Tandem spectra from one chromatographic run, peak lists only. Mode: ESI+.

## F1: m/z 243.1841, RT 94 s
81.0684 92 / 84.0820 120 / 102.0915 999 /
103.0932 60 / 123.1171 253 / 128.1061 68 /
184.1758 51 / 230.9294 55 / 234.9524 105 /
239.9369 104

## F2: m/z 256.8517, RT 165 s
81.0725 149 / 102.0914 944 / 123.1166 150 /
145.0499 216 / 158.9282 180 / 234.9513 999 /
236.9501 194 / 248.9429 189 / 252.9576 456 /
254.9622 159

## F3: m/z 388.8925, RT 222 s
145.0493 107 / 178.1209 204 / 205.1318 999 /
206.1342 130 / 269.9209 76 / 310.9146 73 /
336.9167 81 / 346.9031 77 / 368.8876 79 /
370.8833 151

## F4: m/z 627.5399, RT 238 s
86.0978 312 / 110.0703 200 / 129.1034 149 /
143.1193 167 / 155.0802 244 / 159.0766 141 /
171.1131 190 / 286.1424 157 / 624.0336 999 /
625.0358 243

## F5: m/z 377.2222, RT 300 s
285.1406 54 / 294.8956 66 / 302.2017 80 /
308.9067 102 / 310.9143 59 / 321.3865 50 /
330.9276 93 / 356.8829 49 / 375.2013 105 /
377.2201 999

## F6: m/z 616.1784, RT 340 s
393.9696 33 / 475.9948 37 / 477.9858 90 /
540.0074 99 / 556.1622 28 / 557.1622 257 /
558.0190 86 / 558.1613 117 / 614.1826 56 /
616.1774 999

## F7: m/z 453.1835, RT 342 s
119.0856 133 / 133.0652 68 / 173.0131 33 /
197.0324 35 / 219.0431 35 / 227.0399 46 /
319.0842 50 / 386.1188 89 / 388.8926 41 /
453.1866 999

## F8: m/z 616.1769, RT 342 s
437.1933 8 / 498.1497 12 / 540.0036 10 /
555.1628 18 / 557.0605 8 / 557.1632 250 /
558.1661 95 / 559.1689 17 / 614.1843 64 /
616.1769 999

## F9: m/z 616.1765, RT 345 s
498.1513 16 / 540.0065 6 / 543.1497 7 /
555.1669 22 / 556.1743 9 / 557.1644 281 /
558.1656 110 / 559.1703 20 / 614.1818 66 /
616.1770 999

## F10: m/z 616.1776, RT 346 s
498.1495 15 / 540.0055 7 / 543.1500 5 /
555.1663 21 / 556.1690 8 / 557.1630 290 /
558.1666 116 / 559.1690 18 / 614.1837 69 /
616.1774 999

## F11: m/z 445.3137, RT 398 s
359.1979 33 / 377.1964 38 / 401.1702 49 /
419.1778 200 / 437.1878 105 / 445.3133 999

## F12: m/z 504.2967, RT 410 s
102.0915 96 / 146.9750 15 / 222.0400 14 /
283.2642 999 / 284.2679 188 / 285.2691 20 /
341.3076 19 / 380.3141 47 / 461.2653 13 /
504.2969 258

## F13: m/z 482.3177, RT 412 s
164.1287 16 / 244.0850 28 / 283.2642 999 /
284.2674 206 / 285.2762 21 / 310.3120 12 /
341.3060 153 / 342.3100 35 / 402.3546 16 /
482.3144 41

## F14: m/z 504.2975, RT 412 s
102.0916 100 / 142.0841 22 / 222.0415 22 /
283.2642 999 / 284.2683 253 / 341.3069 58 /
380.3116 72 / 381.3168 17 / 461.2615 23 /
504.2976 257

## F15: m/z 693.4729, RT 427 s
125.0006 39 / 184.0743 999 / 185.0752 117 /
311.2947 34 / 511.3610 34 / 513.3535 36 /
553.3798 20 / 693.4752 815

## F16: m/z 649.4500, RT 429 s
184.0739 690 / 341.3122 37 / 511.3720 36 /
618.1618 39 / 633.1804 49 / 646.3937 44 /
647.1921 103 / 647.3781 40 / 647.6964 60 /
649.4510 999

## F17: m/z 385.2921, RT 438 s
86.0971 44 / 283.2653 194 / 284.2670 52 /
385.2929 999

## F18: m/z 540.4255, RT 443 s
102.0913 106 / 123.1165 296 / 184.0737 539 /
283.2652 218 / 284.2685 82 / 340.3229 999 /
341.3244 178 / 366.3361 70 / 538.3894 143 /
540.4283 241

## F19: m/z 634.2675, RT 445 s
142.9392 67 / 184.0731 59 / 204.0306 149 /
311.2955 999 / 312.3004 264 / 368.3541 114 /
369.3571 49 / 510.2844 379 / 511.2916 89 /
634.2661 404

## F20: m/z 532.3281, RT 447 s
102.0928 97 / 311.2480 40 / 311.2948 999 /
312.2611 31 / 312.2996 178 / 331.2153 33 /
408.3478 46 / 461.2577 51 / 532.3306 270

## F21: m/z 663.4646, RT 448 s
184.0746 109 / 204.0289 8 / 311.2950 21 /
368.3495 9 / 504.2645 7 / 504.4258 7 /
572.2546 8 / 663.4654 999

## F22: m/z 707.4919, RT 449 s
184.0741 341 / 311.2947 168 / 312.3031 29 /
504.2644 73 / 522.2805 34 / 628.2587 45 /
646.2586 30 / 707.4915 999

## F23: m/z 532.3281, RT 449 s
102.0918 108 / 142.0837 12 / 222.0411 20 /
311.2955 999 / 312.2986 241 / 313.3017 27 /
408.3452 67 / 409.3473 14 / 532.3286 314

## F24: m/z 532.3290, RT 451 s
102.0919 111 / 142.0838 12 / 146.9745 13 /
206.0701 18 / 311.2953 999 / 312.2991 183 /
313.2995 25 / 408.3464 51 / 409.3481 24 /
532.3298 322

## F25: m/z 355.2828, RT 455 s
247.0878 35 / 317.1796 79 / 335.1893 121 /
355.2814 999

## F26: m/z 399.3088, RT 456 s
163.0124 17 / 172.9557 15 / 175.0169 31 /
231.0758 15 / 311.2914 16 / 351.2743 18 /
399.3092 999

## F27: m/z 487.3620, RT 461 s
342.8820 13 / 485.0614 15 / 485.1137 126 /
487.3621 999

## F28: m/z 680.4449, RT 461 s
184.0732 999 / 185.0787 106 / 477.3955 29 /
677.4707 25 / 680.4517 114

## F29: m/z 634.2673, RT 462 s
142.9383 60 / 184.0734 173 / 204.0310 227 /
208.1541 35 / 311.2961 999 / 312.2937 139 /
368.3538 164 / 510.2830 357 / 511.2926 114 /
634.2693 394

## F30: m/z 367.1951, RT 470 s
97.9670 37 / 123.0113 54 / 193.0425 33 /
197.0508 38 / 209.0492 58 / 227.0602 56 /
255.0913 55 / 267.0867 46 / 277.1098 56 /
367.1961 999

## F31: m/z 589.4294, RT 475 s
184.0725 38 / 311.2950 101 / 312.2975 23 /
343.2005 19 / 425.8128 26 / 478.3347 23 /
519.2559 33 / 589.4287 999

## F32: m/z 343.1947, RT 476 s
193.0533 55 / 203.0589 25 / 211.0618 33 /
229.0763 68 / 241.0766 28 / 263.0975 35 /
265.1458 31 / 343.1952 999

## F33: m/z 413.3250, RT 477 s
184.0761 13 / 217.1093 12 / 311.2343 12 /
311.2954 273 / 312.2962 87 / 331.2229 14 /
339.2228 13 / 367.1957 42 / 368.1991 13 /
413.3257 999

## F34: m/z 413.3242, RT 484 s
311.2936 289 / 312.2966 63 / 369.2131 34 /
413.3244 999

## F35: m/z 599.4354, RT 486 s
184.0733 24 / 319.1936 191 / 320.1983 20 /
337.2062 999 / 338.2104 224 / 339.2092 40 /
355.2161 112 / 356.2158 43 / 497.2756 20

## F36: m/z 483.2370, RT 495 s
85.0296 98 / 142.9391 985 / 144.9344 51 /
341.3041 44 / 483.2379 999

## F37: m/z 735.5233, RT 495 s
184.0730 214 / 547.4146 19 / 735.5225 999

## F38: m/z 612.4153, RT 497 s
244.9015 25 / 331.2164 25 / 612.4161 999

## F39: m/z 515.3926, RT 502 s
239.2373 12 / 257.2449 11 / 359.2455 8 /
512.2937 13 / 513.3511 10 / 515.3929 999

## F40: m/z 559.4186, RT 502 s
223.0671 37 / 225.0587 44 / 299.0612 35 /
301.0601 42 / 301.2124 502 / 302.2184 97 /
357.0681 79 / 519.2601 243 / 520.2641 66 /
559.4185 999

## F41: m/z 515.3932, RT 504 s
239.2406 44 / 240.2374 38 / 257.2453 107 /
377.2424 37 / 419.2341 40 / 512.2821 44 /
513.2820 68 / 515.3921 999

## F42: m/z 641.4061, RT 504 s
133.0815 11 / 184.0737 18 / 301.2120 20 /
355.2592 28 / 556.3596 13 / 638.4724 16 /
639.3076 14 / 639.3929 168 / 641.4092 999

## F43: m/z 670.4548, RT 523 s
184.0751 30 / 262.9232 27 / 311.2800 27 /
670.4567 999

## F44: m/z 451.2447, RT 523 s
184.8928 49 / 198.9643 122 / 451.2461 999

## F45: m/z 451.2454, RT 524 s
198.9638 101 / 300.8892 52 / 451.2462 999

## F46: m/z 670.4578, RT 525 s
311.2994 24 / 670.4564 999

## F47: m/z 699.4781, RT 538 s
184.0742 25 / 226.9540 56 / 311.2947 999 /
312.2982 279 / 313.2980 25 / 633.1495 22 /
696.6486 206 / 697.4453 20 / 697.6531 116 /
699.4772 928

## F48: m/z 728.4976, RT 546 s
184.0747 219 / 320.8606 58 / 589.4907 45 /
728.4987 999

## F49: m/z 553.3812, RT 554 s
90.9785 52 / 216.9213 45 / 415.2827 66 /
444.7790 56 / 550.6274 229 / 551.6312 116 /
553.3846 999

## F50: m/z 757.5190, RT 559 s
146.9818 31 / 184.0734 472 / 216.9251 25 /
226.9529 30 / 615.5026 30 / 757.5209 999

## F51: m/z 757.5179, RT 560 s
157.1047 20 / 184.0740 437 / 185.0778 16 /
226.9507 29 / 265.9593 20 / 563.3748 20 /
617.5046 18 / 757.5212 999

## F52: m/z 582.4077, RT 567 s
184.8862 28 / 226.9514 70 / 240.9165 69 /
322.8705 28 / 330.8852 62 / 348.8945 32 /
370.8792 28 / 400.8462 26 / 582.4064 999

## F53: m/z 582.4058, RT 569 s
158.9634 36 / 174.9364 30 / 184.8933 44 /
240.9188 64 / 242.9263 39 / 243.9370 38 /
330.8880 86 / 348.8998 33 / 444.3144 32 /
582.4039 999

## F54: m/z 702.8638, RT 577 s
90.9799 23 / 125.0025 28 / 158.9650 104 /
184.0738 999 / 185.0790 49 / 226.9536 419 /
269.2439 18 / 294.9397 43 / 362.9294 58

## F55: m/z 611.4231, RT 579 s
104.1077 28 / 184.0742 161 / 200.9551 46 /
402.8127 25 / 608.4655 33 / 609.4635 25 /
611.4264 999

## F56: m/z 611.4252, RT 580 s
104.1045 22 / 158.9642 40 / 184.0737 64 /
184.8904 17 / 200.9510 48 / 362.8245 21 /
402.8175 28 / 608.4604 32 / 609.4637 21 /
611.4257 999

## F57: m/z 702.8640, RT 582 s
90.9761 42 / 158.9643 223 / 184.0741 999 /
226.9528 828 / 294.9360 52 / 362.9239 87 /
430.9104 46

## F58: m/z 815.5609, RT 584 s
184.0738 999 / 185.0791 64 / 207.9998 313 /
209.0070 50 / 226.9558 49 / 605.5536 56 /
627.5320 59 / 628.5367 71 / 813.5400 70 /
815.5616 915

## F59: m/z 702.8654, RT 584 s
90.9767 148 / 129.9874 53 / 158.9650 232 /
184.0732 999 / 185.0776 60 / 226.9511 971 /
227.9542 72 / 294.9324 45 / 362.9264 246 /
430.9250 50

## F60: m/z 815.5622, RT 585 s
120.9678 57 / 146.9826 40 / 184.0739 669 /
207.9992 120 / 226.9524 54 / 605.5510 39 /
606.5499 34 / 812.5361 69 / 813.5474 35 /
815.5621 999

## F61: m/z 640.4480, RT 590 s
90.9795 61 / 197.9757 50 / 226.9522 103 /
322.8666 48 / 390.8505 72 / 430.8548 51 /
614.7351 62 / 638.7555 127 / 640.4467 999

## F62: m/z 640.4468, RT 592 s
129.9893 25 / 226.9514 36 / 240.9200 29 /
458.8366 45 / 638.7473 26 / 640.4468 999

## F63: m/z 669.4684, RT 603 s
90.9766 98 / 129.9898 62 / 158.9651 309 /
197.9754 70 / 226.9529 366 / 265.9678 101 /
311.2935 39 / 352.8358 77 / 649.0905 44 /
669.4657 999

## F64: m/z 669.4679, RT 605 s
90.9764 60 / 129.9845 26 / 158.9655 164 /
226.9518 263 / 265.9653 28 / 352.8358 25 /
667.9401 27 / 669.4691 999

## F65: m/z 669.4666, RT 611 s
90.9780 93 / 158.9656 259 / 226.9523 853 /
227.9554 53 / 265.9614 101 / 352.8368 62 /
420.8253 51 / 669.4691 999

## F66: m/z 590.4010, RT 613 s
90.9771 54 / 158.9664 76 / 184.8880 69 /
216.9226 87 / 252.8752 129 / 320.8684 56 /
322.8642 53 / 587.5504 272 / 588.5525 149 /
590.4018 999

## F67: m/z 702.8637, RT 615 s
90.9761 101 / 158.9644 288 / 226.9527 999 /
228.9588 49 / 294.9388 74 / 362.9261 102 /
430.9161 41 / 698.9879 38 / 699.4955 99 /
700.4998 37

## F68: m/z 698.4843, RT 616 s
90.9785 133 / 158.9653 247 / 226.9519 999 /
311.2943 753 / 312.2976 130 / 362.9260 85 /
627.4343 77 / 631.4930 57 / 696.6442 162 /
698.4890 743

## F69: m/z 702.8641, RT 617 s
90.9768 101 / 129.9864 48 / 158.9641 277 /
184.0705 43 / 226.9521 999 / 294.9379 57 /
362.9266 137 / 430.9082 66 / 699.4906 211 /
699.9903 123

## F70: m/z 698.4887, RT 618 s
90.9775 59 / 158.9639 211 / 226.9519 632 /
294.9378 45 / 311.2941 434 / 312.2986 77 /
362.9285 50 / 627.4242 55 / 696.6520 102 /
698.4897 999

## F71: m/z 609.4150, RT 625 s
129.9893 90 / 158.9654 124 / 197.9766 31 /
200.9539 86 / 226.9514 83 / 265.9598 79 /
607.4675 85 / 609.4171 999

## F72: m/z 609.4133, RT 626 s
90.9770 52 / 129.9877 99 / 158.9642 79 /
200.9522 67 / 226.9529 41 / 265.9599 67 /
389.2533 32 / 563.3773 25 / 607.4661 51 /
609.4151 999

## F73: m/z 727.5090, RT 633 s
158.9664 88 / 216.9233 47 / 218.9161 45 /
226.9545 112 / 265.9613 47 / 320.8675 47 /
370.3322 58 / 648.5520 156 / 659.5231 58 /
727.5112 999

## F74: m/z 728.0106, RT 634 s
158.9660 71 / 216.9222 57 / 226.9516 288 /
265.9612 65 / 320.8685 81 / 648.5515 224 /
649.5607 63 / 659.5181 125 / 726.4963 58 /
728.0107 999

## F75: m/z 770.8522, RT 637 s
90.9764 57 / 129.9906 23 / 158.9635 230 /
184.0717 35 / 226.9519 999 / 227.9565 40 /
265.9630 77 / 294.9348 45 / 362.9273 165 /
430.9149 112

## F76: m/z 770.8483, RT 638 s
90.9772 88 / 129.9892 29 / 158.9646 202 /
226.9516 999 / 227.9532 82 / 265.9616 67 /
294.9401 118 / 362.9284 267 / 430.9145 186 /
770.8586 69

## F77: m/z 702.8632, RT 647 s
90.9763 98 / 129.9869 37 / 158.9646 260 /
226.9518 999 / 227.9573 47 / 265.9626 66 /
294.9402 69 / 362.9271 116 / 430.9127 52 /
645.3654 48

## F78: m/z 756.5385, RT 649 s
90.9767 69 / 129.9904 39 / 158.9649 101 /
184.0747 52 / 216.9234 97 / 226.9524 375 /
265.9654 47 / 753.5355 40 / 756.5305 999

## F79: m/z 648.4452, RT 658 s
90.9779 27 / 129.9892 22 / 158.9643 45 /
226.9514 107 / 242.9260 19 / 243.9429 34 /
265.9637 20 / 380.2540 14 / 648.4427 999

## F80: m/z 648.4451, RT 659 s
90.9788 28 / 107.9678 25 / 129.9879 26 /
158.9646 47 / 226.9517 70 / 242.9299 23 /
243.9416 25 / 265.9619 26 / 505.3338 16 /
648.4446 999

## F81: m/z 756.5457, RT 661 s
158.9639 71 / 184.0728 29 / 216.9232 39 /
226.9513 160 / 265.9620 79 / 370.3326 61 /
398.3634 57 / 676.5858 999 / 677.5868 400 /
678.5902 120

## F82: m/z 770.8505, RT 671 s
90.9776 55 / 129.9880 38 / 158.9637 161 /
226.9517 999 / 227.9521 52 / 265.9630 91 /
294.9404 67 / 362.9269 235 / 430.9159 131 /
498.8972 37

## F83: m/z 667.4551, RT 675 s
90.9770 68 / 129.9878 25 / 158.9641 144 /
226.9526 450 / 227.9523 30 / 228.9569 18 /
265.9594 21 / 362.9301 28 / 430.9113 20 /
667.4540 999

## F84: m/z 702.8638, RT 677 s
90.9772 96 / 129.9888 32 / 158.9642 232 /
159.9695 21 / 226.9523 999 / 227.9541 56 /
265.9613 57 / 294.9362 64 / 362.9258 124 /
430.9149 91

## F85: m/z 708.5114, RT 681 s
226.9523 176 / 265.9630 167 / 495.2673 756 /
496.2689 155 / 551.3287 926 / 552.3339 472 /
607.3900 999 / 608.3940 513 / 663.4553 950 /
664.4566 485

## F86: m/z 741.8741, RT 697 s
90.9773 132 / 129.9877 201 / 158.9638 231 /
197.9763 81 / 200.9510 74 / 226.9516 779 /
265.9638 999 / 401.9357 99 / 430.9158 101 /
599.5079 75

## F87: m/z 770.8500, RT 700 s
90.9774 47 / 129.9885 25 / 158.9651 136 /
226.9518 999 / 227.9546 43 / 228.9562 21 /
265.9655 53 / 294.9402 54 / 362.9271 254 /
430.9140 118

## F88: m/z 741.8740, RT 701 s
90.9776 66 / 129.9875 216 / 158.9654 324 /
197.9778 60 / 226.9511 863 / 265.9644 999 /
266.9676 90 / 362.9248 62 / 469.9266 94 /
599.5081 75

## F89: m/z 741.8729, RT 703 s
90.9765 63 / 129.9874 299 / 158.9641 208 /
197.9738 92 / 226.9514 706 / 265.9641 999 /
362.9283 137 / 401.9359 119 / 599.5046 58 /
687.1404 49

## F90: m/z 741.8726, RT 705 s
90.9763 90 / 129.9866 216 / 158.9642 196 /
197.9758 79 / 226.9520 864 / 265.9623 999 /
266.9637 66 / 362.9252 83 / 401.9377 118 /
469.9238 105

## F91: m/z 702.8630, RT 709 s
90.9768 84 / 129.9867 31 / 158.9643 226 /
197.9766 14 / 226.9516 999 / 227.9570 42 /
265.9625 37 / 294.9419 53 / 362.9272 163 /
430.9143 46

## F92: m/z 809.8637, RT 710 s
129.9882 221 / 158.9660 164 / 197.9755 82 /
226.9521 950 / 265.9629 999 / 294.9418 102 /
362.9279 175 / 401.9384 182 / 430.9133 128 /
469.9227 149

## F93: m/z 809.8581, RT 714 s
129.9870 132 / 158.9655 143 / 197.9764 72 /
226.9519 985 / 265.9636 999 / 333.9454 86 /
362.9259 106 / 401.9375 254 / 430.9144 89 /
469.9244 133

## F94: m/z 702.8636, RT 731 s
90.9769 62 / 158.9646 229 / 184.0742 18 /
226.9522 999 / 227.9575 38 / 294.9400 56 /
362.9266 162 / 430.9147 78

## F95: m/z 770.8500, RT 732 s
90.9770 32 / 158.9644 154 / 226.9520 999 /
227.9548 44 / 294.9408 67 / 362.9270 241 /
363.9305 11 / 430.9134 162 / 498.9026 20 /
727.4606 11

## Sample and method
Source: Mus musculus
Acquired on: impact
Preparation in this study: Tissue extracts analysed by C18 reversed-phase UHPLC on a Bruker maXis Impact, positive polarity LC-MS/MS.
Method: C18 RP-UHPLC positive maXis Impact
Treatment: Candida colonization
Material: cervix
Tags: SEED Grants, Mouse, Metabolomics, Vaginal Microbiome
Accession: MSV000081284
